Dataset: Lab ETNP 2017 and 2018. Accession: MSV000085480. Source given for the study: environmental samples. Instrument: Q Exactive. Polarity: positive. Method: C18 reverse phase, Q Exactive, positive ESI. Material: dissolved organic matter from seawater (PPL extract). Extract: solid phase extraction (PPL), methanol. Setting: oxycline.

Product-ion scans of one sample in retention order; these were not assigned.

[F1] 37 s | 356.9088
strong (>30%): 90.9766 220.9346 288.9219

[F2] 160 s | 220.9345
strong (>30%): 90.9767
medium (5-30%): 203.1193
weak (<5%): 161.1078 176.1433 204.1379

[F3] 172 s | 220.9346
strong (>30%): 90.9766
medium (5-30%): 204.1381
weak (<5%): 175.1115 203.1200 204.0884

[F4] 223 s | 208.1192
strong (>30%): 84.9598 143.9968
medium (5-30%): 102.9702 120.9808 125.9862 162.0073 208.1190
weak (<5%): 181.0719

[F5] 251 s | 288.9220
strong (>30%): 90.9767 220.9346
weak (<5%): 237.9081 245.1284 257.1284 271.1508 271.1777

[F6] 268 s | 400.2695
strong (>30%): 133.1012 364.2484 382.2591 400.2722
medium (5-30%): 87.0441 105.0695 119.0854 121.1010 147.1170 150.1279 175.1116 208.1697 346.2379 359.1480

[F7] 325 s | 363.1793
strong (>30%): 257.0924 279.1343 299.1644 327.1607 345.1705
medium (5-30%): 93.0700 95.0491 121.0649 131.0857 187.1124 213.1279 281.1535 285.1493 346.1682

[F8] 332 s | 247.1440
strong (>30%): 176.1069 202.1226 230.1176 247.1463
medium (5-30%): 105.0699 131.0857 145.1010 159.1168 174.0912 185.1325 187.1119 187.1480 188.1068 204.1385

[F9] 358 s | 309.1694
strong (>30%): 97.0648 291.1576 309.1661
medium (5-30%): 107.0857 119.0856 123.0803 133.1013 145.1013 159.1167 171.1164 175.1122 231.1378 245.1542 273.1472

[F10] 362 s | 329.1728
strong (>30%): 271.1306 329.1738
medium (5-30%): 269.1540 283.1700 311.1655
weak (<5%): 83.0494 157.1016 171.1170 183.1170 241.1229 243.1359 288.1602 294.1433 311.1297

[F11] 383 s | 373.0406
strong (>30%): 229.1098 356.0145
medium (5-30%): 174.0913 175.0992 186.0917 187.0991 201.1149 214.0863 299.9885 373.0414
weak (<5%): 228.1028 246.1366 314.0035 355.1914

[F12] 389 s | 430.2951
strong (>30%): 430.2992
medium (5-30%): 160.1123 186.1277 226.1599 384.2894
weak (<5%): 188.1436 212.1433 214.1595 228.1747 250.1795 366.2802 368.2969 389.1557 412.2859

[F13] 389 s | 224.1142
strong (>30%): 209.0908 224.1140
medium (5-30%): 113.9637 141.9586 159.9693
weak (<5%): 131.9742 155.9744 180.0638 206.1277 207.1016

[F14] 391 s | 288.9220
strong (>30%): 90.9767 220.9347
weak (<5%): 85.0285 157.1010 159.1164 173.0960 225.1271 229.1233 237.9091 242.9066 243.1010 243.1374 271.1322 271.1690

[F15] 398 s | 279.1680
strong (>30%): 219.0571 279.1677
medium (5-30%): 80.9480 149.0229 201.0462
weak (<5%): 87.0805 123.0801 145.1010 173.0522 201.1272 215.1435 233.1534 243.1387 261.1487

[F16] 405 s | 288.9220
strong (>30%): 90.9767 220.9348
weak (<5%): 135.0802 157.1010 175.0009 229.1598 237.9092 242.9077 271.1331 271.1692

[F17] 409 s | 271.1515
strong (>30%): 271.1517
medium (5-30%): 199.0943
weak (<5%): 115.0749 139.8588 180.9859 215.2526 224.9383 243.1125

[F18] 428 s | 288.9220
strong (>30%): 90.9767 220.9347
weak (<5%): 159.1168 169.1012 175.0014 243.1010 243.1367 271.1073 271.1342 271.1700

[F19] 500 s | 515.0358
strong (>30%): 515.0363
medium (5-30%): 155.0135 383.0119
weak (<5%): 143.0560 399.7838 493.5034

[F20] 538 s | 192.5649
strong (>30%): 121.0045 130.0099
medium (5-30%): 139.0152 144.0246 149.0236 153.0255 158.0413
weak (<5%): 107.0071 111.9989 128.0191 135.0203 142.0195 151.0280 167.0416

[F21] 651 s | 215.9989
strong (>30%): 87.9770 173.9886
medium (5-30%): 151.9378 175.0970
weak (<5%): 134.0715 215.9990

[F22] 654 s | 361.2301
strong (>30%): 155.0637
medium (5-30%): 114.0372 361.2311

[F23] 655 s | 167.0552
strong (>30%): 125.0822
medium (5-30%): 167.0556
weak (<5%): 109.0760 124.0869 126.0661 149.0450 150.0657 150.1026

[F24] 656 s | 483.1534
strong (>30%): 223.0636 224.0644 225.0618 226.0431 227.0404 300.0596 301.0595 302.0598 358.0684
medium (5-30%): 91.0573 167.0555 225.0423 226.0629 228.0414

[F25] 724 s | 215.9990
strong (>30%): 87.9770 173.9886
medium (5-30%): 134.0714 175.0976
weak (<5%): 93.0449 97.0761 107.0605 173.0825 174.0881 176.1060

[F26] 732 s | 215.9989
strong (>30%): 87.9770 173.9886
medium (5-30%): 134.0714 175.0975
weak (<5%): 107.0605 148.0871 174.0888 176.1054

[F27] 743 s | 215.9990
strong (>30%): 87.9770 173.9886
medium (5-30%): 134.0714 175.0978

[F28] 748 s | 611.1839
strong (>30%): 91.0574 167.0554 239.0950 285.0094 286.0103 299.0620 300.0627 355.0698 356.0710
medium (5-30%): 149.0451 240.0960 345.9787 374.0798 419.9969

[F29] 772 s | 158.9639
strong (>30%): 90.9766
medium (5-30%): 77.0137 118.0400 132.0558 136.0506
weak (<5%): 100.0757 109.0396

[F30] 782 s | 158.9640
strong (>30%): 90.9767
medium (5-30%): 77.0136 118.0399 136.0505
weak (<5%): 100.0759 109.0397 132.0555

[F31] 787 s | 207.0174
strong (>30%): 115.9641 133.9746
medium (5-30%): 116.9719 156.9906 165.9910 184.0016
weak (<5%): 138.9800 207.0177

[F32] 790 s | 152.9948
strong (>30%): 89.0020 98.0073 100.0143 111.9683 112.0179 129.9789
medium (5-30%): 88.0042 88.9524 97.0096 101.0113 111.0202 117.9594 135.9700 140.9754
